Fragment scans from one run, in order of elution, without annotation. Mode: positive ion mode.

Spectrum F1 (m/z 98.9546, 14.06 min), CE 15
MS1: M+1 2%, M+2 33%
90.0930 100

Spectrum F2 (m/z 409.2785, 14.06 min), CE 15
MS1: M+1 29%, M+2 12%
81.0626 18 | 96.8861 27 | 99.0765 53 | 112.0903 17 | 116.0451 47 | 158.9111 23 | 171.0032 20 | 206.0186 23 | 246.2565 34 | 270.1230 37 | 272.7012 22 | 278.9665 100 | 318.7912 27 | 327.0792 19 | 331.3142 22 | 371.1679 47 | 401.3086 44 | 409.2758 32

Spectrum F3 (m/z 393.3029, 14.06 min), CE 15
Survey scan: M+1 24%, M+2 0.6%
96.0735 4 | 127.1041 4 | 141.0642 7 | 149.0884 3 | 151.0161 5 | 151.0242 4 | 186.0702 4 | 226.1044 4 | 239.1445 3 | 281.1720 7 | 285.0063 6 | 285.1483 4 | 308.1357 5 | 319.2204 6 | 347.2194 4 | 353.8694 3 | 355.9611 6 | 393.3013 100

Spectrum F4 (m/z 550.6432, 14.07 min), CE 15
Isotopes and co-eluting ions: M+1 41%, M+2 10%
182.1255 1 | 267.0797 1 | 267.1318 1 | 283.2617 1 | 298.3465 6 | 298.3522 2 | 299.3493 2 | 299.3567 2 | 328.2893 1 | 359.8173 1 | 467.0885 1 | 470.9685 1 | 511.9064 1 | 530.9337 1 | 550.6429 100

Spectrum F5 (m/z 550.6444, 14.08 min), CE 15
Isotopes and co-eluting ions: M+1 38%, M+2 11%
68.8820 1 | 187.1755 1 | 223.1441 1 | 236.8213 1 | 294.2815 1 | 298.3456 9 | 299.3491 1 | 362.2861 1 | 369.4032 1 | 379.9996 1 | 390.1129 1 | 395.9508 1 | 411.6606 1 | 423.4795 1 | 508.6934 1 | 509.4393 1 | 532.8599 1 | 550.6438 100

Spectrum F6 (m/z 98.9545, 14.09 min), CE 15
98.0528 100

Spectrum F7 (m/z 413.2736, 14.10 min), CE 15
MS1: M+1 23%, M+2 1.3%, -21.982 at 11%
87.0382 11 | 89.0540 18 | 92.0190 13 | 109.0973 22 | 168.1314 14 | 186.2393 21 | 195.1721 13 | 202.0737 9 | 229.9996 9 | 235.0508 15 | 238.0945 12 | 243.0884 16 | 274.2939 9 | 287.0851 9 | 287.1079 11 | 300.2809 18 | 301.1385 15 | 413.2727 100

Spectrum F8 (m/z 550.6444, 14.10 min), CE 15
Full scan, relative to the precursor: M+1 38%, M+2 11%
95.0479 1 | 170.8456 1 | 296.3370 1 | 298.3507 5 | 299.3514 3 | 320.2074 1 | 339.8022 1 | 353.6567 1 | 536.9855 1 | 550.6436 100

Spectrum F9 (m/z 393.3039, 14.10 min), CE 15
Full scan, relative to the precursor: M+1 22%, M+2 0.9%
122.0254 8 | 133.0804 11 | 149.0186 9 | 165.1561 8 | 174.0997 8 | 198.1439 12 | 203.0659 15 | 204.1212 12 | 225.1089 8 | 225.2605 6 | 281.1798 8 | 305.2123 8 | 312.3297 8 | 313.0027 11 | 339.3109 22 | 347.2766 13 | 367.1530 8 | 393.3040 100

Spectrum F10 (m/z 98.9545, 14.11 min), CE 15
81.7450 100

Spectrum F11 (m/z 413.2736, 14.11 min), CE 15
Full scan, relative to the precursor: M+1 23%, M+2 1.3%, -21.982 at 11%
101.0551 11 | 113.0555 13 | 114.0504 12 | 148.0813 8 | 169.0850 14 | 173.0887 11 | 189.0092 9 | 248.8782 8 | 277.0061 9 | 281.1335 7 | 297.2763 10 | 302.1436 19 | 330.1017 9 | 348.2340 9 | 363.7950 7 | 376.3339 8 | 395.2982 9 | 413.2706 100

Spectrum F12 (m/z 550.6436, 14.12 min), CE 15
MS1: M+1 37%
114.9546 1 | 150.1327 1 | 151.8725 2 | 192.9908 1 | 213.9316 1 | 279.2443 1 | 298.3478 9 | 299.3526 2 | 322.2877 1 | 367.6783 1 | 387.6646 1 | 409.6501 1 | 414.1338 1 | 434.0799 1 | 436.2158 1 | 452.8560 1 | 505.9030 1 | 550.6431 100

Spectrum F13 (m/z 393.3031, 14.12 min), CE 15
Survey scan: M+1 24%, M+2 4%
95.0774 14 | 110.0400 16 | 110.0538 5 | 164.8293 6 | 164.8774 8 | 166.8183 7 | 211.1665 11 | 229.8402 5 | 253.1515 8 | 273.0684 8 | 285.1170 9 | 321.8099 12 | 327.6764 11 | 329.3933 6 | 376.2764 7 | 386.3362 13 | 389.8842 5 | 393.3039 100

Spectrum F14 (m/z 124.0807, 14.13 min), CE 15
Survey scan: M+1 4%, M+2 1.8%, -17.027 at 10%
54.8154 11 | 60.2772 16 | 69.1478 14 | 75.1632 57 | 107.0524 23 | 124.0800 100

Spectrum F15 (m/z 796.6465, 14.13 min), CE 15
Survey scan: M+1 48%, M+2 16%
165.1604 4 | 225.1818 2 | 227.1739 2 | 227.1976 100 | 228.1991 14 | 228.2058 7 | 233.2226 3 | 272.1301 3 | 340.0218 3 | 358.0674 3 | 367.1793 2 | 558.2653 2 | 611.7167 2 | 685.8533 3 | 692.5173 2 | 725.0109 3 | 780.6318 3 | 796.6458 55

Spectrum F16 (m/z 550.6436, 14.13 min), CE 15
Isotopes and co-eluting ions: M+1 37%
55.0105 1 | 106.0575 1 | 131.0833 1 | 189.0873 1 | 215.8173 1 | 228.2020 1 | 266.8663 1 | 293.1084 1 | 296.3360 1 | 298.3477 6 | 299.3529 2 | 326.0152 1 | 349.2932 1 | 545.2363 1 | 548.5688 1 | 550.6433 100

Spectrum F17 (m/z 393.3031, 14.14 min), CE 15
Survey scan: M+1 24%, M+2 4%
81.0617 15 | 118.9620 10 | 135.0716 8 | 139.0805 13 | 149.1257 9 | 155.1128 9 | 169.0938 9 | 179.1389 15 | 198.2423 9 | 225.1059 10 | 225.1129 12 | 227.1955 19 | 257.1768 21 | 266.9974 11 | 275.1747 28 | 284.1068 24 | 294.1706 14 | 393.3031 100

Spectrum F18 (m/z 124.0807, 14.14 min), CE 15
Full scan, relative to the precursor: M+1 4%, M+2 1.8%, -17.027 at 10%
84.0734 34 | 124.0809 100

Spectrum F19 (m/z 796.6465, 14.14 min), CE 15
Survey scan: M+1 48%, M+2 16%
69.0621 2 | 111.1112 2 | 143.0661 2 | 221.1349 2 | 227.1977 100 | 228.1928 2 | 228.2025 10 | 252.9416 2 | 297.2805 2 | 365.3306 2 | 473.9199 2 | 592.0405 2 | 691.7933 3 | 696.2925 2 | 730.9479 2 | 762.6486 2 | 764.5203 2 | 796.6467 65

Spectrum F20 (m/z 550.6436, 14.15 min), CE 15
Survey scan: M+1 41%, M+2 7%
91.0030 1 | 118.0180 1 | 163.9586 1 | 174.1059 1 | 203.8844 1 | 232.0889 2 | 240.0752 2 | 276.1287 1 | 298.3484 11 | 299.3489 1 | 378.2591 1 | 397.1787 1 | 398.1880 1 | 411.4304 2 | 453.9597 1 | 504.3744 1 | 533.3552 1 | 550.6439 100

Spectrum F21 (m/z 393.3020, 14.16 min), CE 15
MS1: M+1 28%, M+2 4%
81.0640 5 | 111.0743 4 | 132.9822 4 | 177.0148 6 | 195.0255 6 | 223.1373 11 | 234.0344 7 | 236.1121 5 | 238.2213 5 | 241.0343 4 | 251.0764 6 | 268.1151 7 | 270.8621 6 | 277.1880 6 | 284.1829 10 | 336.1656 5 | 356.2610 6 | 393.3026 100

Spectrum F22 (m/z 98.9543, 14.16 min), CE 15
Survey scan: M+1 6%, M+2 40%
70.3957 100

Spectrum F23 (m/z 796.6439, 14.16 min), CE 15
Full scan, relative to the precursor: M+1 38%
227.1974 100 | 228.2023 22 | 229.2050 4 | 230.1982 2 | 271.0553 6 | 278.6944 3 | 312.1776 2 | 353.2472 2 | 359.3880 3 | 427.1578 2 | 442.5346 2 | 448.0963 3 | 567.0080 2 | 583.4490 2 | 729.4918 4 | 748.6921 3 | 775.2184 2 | 796.6458 35

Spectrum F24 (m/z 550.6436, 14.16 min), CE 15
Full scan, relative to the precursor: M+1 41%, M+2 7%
183.0784 1 | 185.0778 1 | 254.2489 1 | 264.2646 1 | 267.0809 1 | 272.1268 1 | 298.3491 6 | 299.3474 1 | 308.3066 1 | 310.3184 1 | 311.0515 1 | 358.2614 1 | 420.1456 1 | 448.5052 1 | 453.5168 1 | 517.2756 1 | 546.4843 1 | 550.6447 100

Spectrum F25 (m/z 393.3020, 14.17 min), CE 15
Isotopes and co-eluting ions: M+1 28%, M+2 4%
82.0659 9 | 102.9550 11 | 108.1179 34 | 117.9562 12 | 148.1079 13 | 149.0174 13 | 225.1141 9 | 234.1114 9 | 240.1137 10 | 250.9624 8 | 279.1363 10 | 323.1926 13 | 337.1691 21 | 357.0466 11 | 367.2611 9 | 369.2853 15 | 379.3502 10 | 393.3046 100

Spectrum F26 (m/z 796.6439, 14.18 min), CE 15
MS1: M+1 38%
119.0642 1 | 227.1979 100 | 228.2025 14 | 284.2670 1 | 311.3142 1 | 411.3195 2 | 440.2259 2 | 474.1964 2 | 489.2658 2 | 495.4153 2 | 521.4267 1 | 553.5986 2 | 593.5289 2 | 630.1307 1 | 737.5414 2 | 751.7560 1 | 761.3630 3 | 796.6475 59

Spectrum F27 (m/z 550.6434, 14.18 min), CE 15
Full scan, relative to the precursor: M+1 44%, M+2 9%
224.8946 2 | 283.2163 1 | 294.8291 2 | 296.3334 2 | 298.1539 2 | 298.3462 9 | 299.3512 3 | 305.0100 2 | 323.8366 1 | 373.1961 2 | 408.7868 2 | 447.1297 2 | 453.3351 1 | 481.1894 2 | 491.6543 3 | 496.2835 1 | 506.7545 1 | 550.6439 100

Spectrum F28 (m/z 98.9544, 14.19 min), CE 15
61.4576 100

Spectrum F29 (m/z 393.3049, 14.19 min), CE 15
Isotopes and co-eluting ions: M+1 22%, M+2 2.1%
59.0411 40 | 149.0194 53 | 177.0962 40 | 182.1698 47 | 186.0728 70 | 193.0178 85 | 194.1491 46 | 198.1098 78 | 220.1768 53 | 227.2003 91 | 236.1432 52 | 277.0141 63 | 309.1776 38 | 311.1688 36 | 324.1991 52 | 354.3824 100 | 367.2714 52 | 372.8753 65

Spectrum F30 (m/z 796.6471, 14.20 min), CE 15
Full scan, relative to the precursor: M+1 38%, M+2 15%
71.0778 2 | 162.0822 6 | 175.0450 2 | 178.8744 2 | 227.1973 100 | 227.7672 2 | 228.2014 21 | 404.1291 2 | 405.2211 2 | 410.7790 3 | 574.6235 2 | 600.4691 2 | 614.2642 4 | 672.7142 2 | 691.9330 3 | 761.7900 2 | 796.6435 30 | 796.6558 11

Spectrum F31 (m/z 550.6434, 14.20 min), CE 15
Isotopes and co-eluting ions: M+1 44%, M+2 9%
151.0677 1 | 155.0977 1 | 178.9467 1 | 191.0921 1 | 224.9321 3 | 289.1827 1 | 296.3316 1 | 298.3472 8 | 298.9093 1 | 299.3520 2 | 304.2670 1 | 356.7966 1 | 411.0244 1 | 412.2796 1 | 513.3982 1 | 523.5625 1 | 533.4865 1 | 550.6427 100

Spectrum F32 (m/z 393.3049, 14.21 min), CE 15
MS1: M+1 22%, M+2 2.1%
133.0918 7 | 149.0136 13 | 153.0949 10 | 154.0076 8 | 160.9432 8 | 178.0922 8 | 195.0263 21 | 195.1413 11 | 197.2004 7 | 213.1004 11 | 232.8074 8 | 269.1731 14 | 293.1502 13 | 295.2039 10 | 319.1192 19 | 349.2383 8 | 352.0749 8 | 393.3044 100

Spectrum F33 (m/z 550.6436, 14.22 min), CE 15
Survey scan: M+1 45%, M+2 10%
121.0947 1 | 123.1072 1 | 213.1097 1 | 298.3489 7 | 299.3528 1 | 299.8632 1 | 339.0795 1 | 340.2946 2 | 397.2773 1 | 398.1851 1 | 399.0395 2 | 439.2088 1 | 445.7383 1 | 468.7458 2 | 485.1868 1 | 511.7495 1 | 547.3066 1 | 550.6432 100

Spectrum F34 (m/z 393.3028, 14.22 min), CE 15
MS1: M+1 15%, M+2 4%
105.0267 12 | 110.0653 8 | 112.9839 19 | 113.0620 11 | 160.0790 12 | 161.0763 14 | 190.9934 17 | 205.0925 8 | 220.9829 9 | 227.8304 33 | 231.1244 9 | 281.1665 9 | 317.0494 21 | 353.0748 9 | 362.8060 8 | 372.2758 8 | 390.1863 8 | 393.3024 100

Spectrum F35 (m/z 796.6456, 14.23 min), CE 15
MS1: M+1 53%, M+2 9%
215.2347 3 | 217.1903 4 | 227.1977 100 | 228.2007 27 | 251.1829 4 | 332.8701 3 | 343.7540 4 | 354.9096 3 | 448.2597 3 | 506.1177 3 | 534.9858 3 | 559.3320 3 | 706.4639 6 | 719.4158 3 | 742.8799 3 | 756.2932 3 | 770.6968 3 | 796.6457 47

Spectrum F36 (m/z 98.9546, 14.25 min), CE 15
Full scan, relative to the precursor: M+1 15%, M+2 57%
68.1140 100

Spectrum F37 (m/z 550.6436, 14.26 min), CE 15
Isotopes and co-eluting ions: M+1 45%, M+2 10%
85.0563 1 | 181.0759 1 | 226.1144 1 | 227.1936 1 | 298.3495 6 | 299.3485 1 | 369.3428 1 | 409.6890 1 | 417.1685 1 | 431.3810 1 | 437.9728 1 | 465.2158 1 | 474.7277 1 | 481.5041 1 | 507.8424 1 | 509.8203 1 | 512.6113 1 | 550.6437 100

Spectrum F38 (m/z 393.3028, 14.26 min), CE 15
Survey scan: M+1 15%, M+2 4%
134.0911 30 | 149.0199 44 | 154.0107 19 | 191.0697 58 | 197.9348 20 | 199.0984 21 | 215.1144 38 | 228.7546 27 | 244.1084 53 | 249.1644 39 | 285.1568 36 | 286.1388 22 | 286.1532 28 | 293.1877 56 | 314.3536 20 | 349.1846 26 | 393.2984 100 | 393.3062 73

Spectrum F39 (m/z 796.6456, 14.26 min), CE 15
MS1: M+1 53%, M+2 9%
95.0778 8 | 227.1969 100 | 228.2022 37 | 261.8390 4 | 269.7370 5 | 278.2298 4 | 284.1547 4 | 389.2242 4 | 418.2296 5 | 509.2905 4 | 622.3790 4 | 682.8740 3 | 728.3173 3 | 757.9353 3 | 761.6688 4 | 779.8566 7 | 781.6461 5 | 796.6511 67

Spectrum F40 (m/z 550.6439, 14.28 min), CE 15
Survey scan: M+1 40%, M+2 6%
167.0734 2 | 247.2019 2 | 275.2780 5 | 298.3469 8 | 299.3478 1 | 310.1622 3 | 325.1289 2 | 365.2163 2 | 377.1886 1 | 400.8580 1 | 429.8827 1 | 453.9797 1 | 467.3642 2 | 489.7788 1 | 498.2425 1 | 513.2169 2 | 542.8894 1 | 550.6429 100

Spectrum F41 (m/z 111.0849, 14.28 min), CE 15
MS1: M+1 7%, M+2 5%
81.4702 100 | 111.0850 30

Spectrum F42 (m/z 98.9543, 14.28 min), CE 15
53.3802 100

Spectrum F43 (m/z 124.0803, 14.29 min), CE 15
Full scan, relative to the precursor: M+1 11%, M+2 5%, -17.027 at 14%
69.0388 79 | 80.0433 48 | 83.0536 67 | 95.0522 27 | 106.0980 100 | 124.0809 42

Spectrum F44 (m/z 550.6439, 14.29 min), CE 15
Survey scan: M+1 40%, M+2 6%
133.0767 1 | 135.0727 1 | 200.1717 1 | 238.1218 1 | 249.0380 1 | 298.3459 9 | 299.3514 2 | 300.9352 1 | 330.2446 1 | 352.4011 1 | 377.7384 1 | 444.0532 2 | 449.2730 1 | 472.8066 1 | 495.8338 1 | 507.3208 1 | 521.2794 1 | 550.6439 100

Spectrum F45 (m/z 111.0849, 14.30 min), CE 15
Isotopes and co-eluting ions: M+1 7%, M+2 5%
110.0630 62 | 111.0835 100

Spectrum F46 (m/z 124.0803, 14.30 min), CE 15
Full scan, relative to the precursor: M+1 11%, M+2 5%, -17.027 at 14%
89.3201 79 | 102.1445 100 | 107.0535 51 | 124.0785 23

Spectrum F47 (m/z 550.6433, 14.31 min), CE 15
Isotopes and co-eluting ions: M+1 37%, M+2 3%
166.9454 2 | 187.1376 2 | 191.0703 1 | 227.1939 1 | 236.9691 1 | 264.9457 2 | 298.3465 11 | 299.3538 2 | 304.8777 4 | 343.2761 2 | 386.3560 3 | 411.1389 2 | 420.6587 2 | 439.8195 1 | 462.3317 1 | 471.8285 1 | 477.0651 1 | 550.6439 100

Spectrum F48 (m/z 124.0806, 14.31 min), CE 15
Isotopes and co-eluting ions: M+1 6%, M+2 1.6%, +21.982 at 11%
86.0510 7 | 95.0543 9 | 111.8935 13 | 124.0817 100

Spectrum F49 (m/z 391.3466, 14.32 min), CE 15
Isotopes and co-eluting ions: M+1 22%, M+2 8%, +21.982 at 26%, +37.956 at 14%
69.0625 14 | 95.0394 43 | 95.0526 20 | 131.0795 13 | 143.0616 13 | 149.0181 100 | 180.0079 14 | 190.1348 17 | 191.0200 18 | 200.0766 20 | 221.0778 21 | 229.7740 23 | 230.0893 26 | 234.8104 14 | 338.0959 21 | 349.1635 30 | 370.0656 24 | 378.1332 13

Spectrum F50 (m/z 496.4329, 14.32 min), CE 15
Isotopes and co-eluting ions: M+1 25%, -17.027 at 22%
79.0436 32 | 89.0515 27 | 107.0660 64 | 117.0849 34 | 125.1244 53 | 133.0807 31 | 135.0820 73 | 187.1268 28 | 200.1674 100 | 234.2203 57 | 328.2379 60 | 357.1665 26 | 452.6792 71 | 456.0625 30 | 476.7709 27 | 479.3999 97 | 479.4214 27 | 480.4060 65

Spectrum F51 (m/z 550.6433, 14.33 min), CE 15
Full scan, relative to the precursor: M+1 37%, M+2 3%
81.0626 1 | 95.0773 1 | 111.0394 1 | 186.1079 2 | 227.1975 1 | 241.0479 2 | 276.1374 1 | 277.7913 2 | 298.3477 11 | 311.2954 2 | 323.1520 1 | 334.8633 1 | 383.3262 2 | 427.0557 1 | 434.3625 2 | 438.0822 2 | 450.3470 1 | 550.6436 100

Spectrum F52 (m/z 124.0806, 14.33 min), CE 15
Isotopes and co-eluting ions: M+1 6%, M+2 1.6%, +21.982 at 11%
54.1438 12 | 110.0644 18 | 124.0823 100

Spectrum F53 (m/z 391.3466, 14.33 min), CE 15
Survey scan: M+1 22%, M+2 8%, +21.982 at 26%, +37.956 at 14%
65.0323 23 | 89.0530 13 | 107.0411 14 | 107.0642 46 | 122.9190 13 | 133.0764 28 | 149.0140 100 | 149.0214 13 | 150.0170 34 | 160.0976 32 | 164.8009 40 | 178.1097 18 | 199.1277 18 | 253.0997 16 | 267.1067 17 | 269.1209 27 | 274.1253 19 | 359.0054 17

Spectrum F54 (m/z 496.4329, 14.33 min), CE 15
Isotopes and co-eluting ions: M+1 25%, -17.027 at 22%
67.0476 37 | 89.0530 60 | 212.0087 25 | 283.1754 57 | 284.2648 28 | 311.2930 26 | 319.1191 19 | 320.7688 23 | 329.1159 26 | 333.1620 20 | 410.0607 20 | 427.2935 23 | 430.1110 21 | 456.1829 20 | 456.3265 30 | 471.5081 19 | 479.4022 100 | 489.9839 29

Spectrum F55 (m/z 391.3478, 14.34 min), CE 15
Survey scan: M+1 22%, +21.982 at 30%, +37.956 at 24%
61.9159 52 | 101.0444 62 | 127.8397 44 | 134.0828 47 | 149.0177 100 | 203.9741 38 | 207.8181 36 | 208.0676 36 | 225.9966 41 | 280.1802 61 | 292.2650 54 | 292.8686 73 | 301.2417 42 | 320.7259 48 | 347.9875 52 | 352.3745 51 | 356.3490 43 | 389.2202 55

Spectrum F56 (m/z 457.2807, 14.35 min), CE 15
74.8769 57 | 140.1032 70 | 142.0790 34 | 172.0646 30 | 200.8607 65 | 216.8379 76 | 273.1469 77 | 283.2617 31 | 283.8627 100 | 332.8755 60 | 373.2047 29 | 375.9043 28 | 381.1298 27 | 382.7101 28 | 397.4301 36 | 401.2189 35 | 425.2733 86 | 451.0585 28

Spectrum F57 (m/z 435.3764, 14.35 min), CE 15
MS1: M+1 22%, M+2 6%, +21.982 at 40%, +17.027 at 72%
54.9630 80 | 98.9766 76 | 146.0667 21 | 149.0155 42 | 156.0889 24 | 225.1490 23 | 227.1982 46 | 228.2062 100 | 262.9064 17 | 272.1482 30 | 301.0049 26 | 301.2136 60 | 329.2128 42 | 345.9256 27 | 346.6760 58 | 357.1447 42 | 394.2938 34 | 417.3229 63

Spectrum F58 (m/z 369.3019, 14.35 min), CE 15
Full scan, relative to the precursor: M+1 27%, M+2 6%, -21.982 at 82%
133.0547 4 | 136.8701 3 | 178.9627 5 | 211.0576 3 | 217.0761 4 | 227.1386 3 | 243.2124 3 | 248.9865 4 | 250.9658 5 | 265.1383 3 | 266.9973 6 | 281.1803 6 | 283.2675 15 | 304.0196 6 | 331.1392 4 | 344.9401 5 | 355.3967 6 | 369.3026 100

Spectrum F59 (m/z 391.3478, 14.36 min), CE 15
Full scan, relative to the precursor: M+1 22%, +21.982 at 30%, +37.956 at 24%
83.0803 40 | 122.9684 42 | 133.0806 82 | 149.0195 62 | 149.1452 50 | 177.1077 100 | 186.8852 46 | 187.0491 48 | 187.0647 35 | 195.1151 52 | 200.8094 66 | 222.0434 32 | 235.7513 56 | 299.2401 50 | 333.2960 54 | 333.9810 34 | 363.1359 55 | 368.1711 32

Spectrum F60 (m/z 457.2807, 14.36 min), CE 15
96.0714 21 | 102.0466 17 | 106.9915 35 | 112.1060 25 | 139.0800 15 | 184.8818 25 | 229.7988 24 | 252.0122 17 | 286.1308 25 | 308.9507 17 | 341.0221 17 | 350.2802 33 | 394.0992 15 | 396.9616 30 | 420.3509 27 | 422.2628 17 | 425.2750 100 | 447.8970 17

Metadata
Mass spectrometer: Waters SYNAPT G2-S
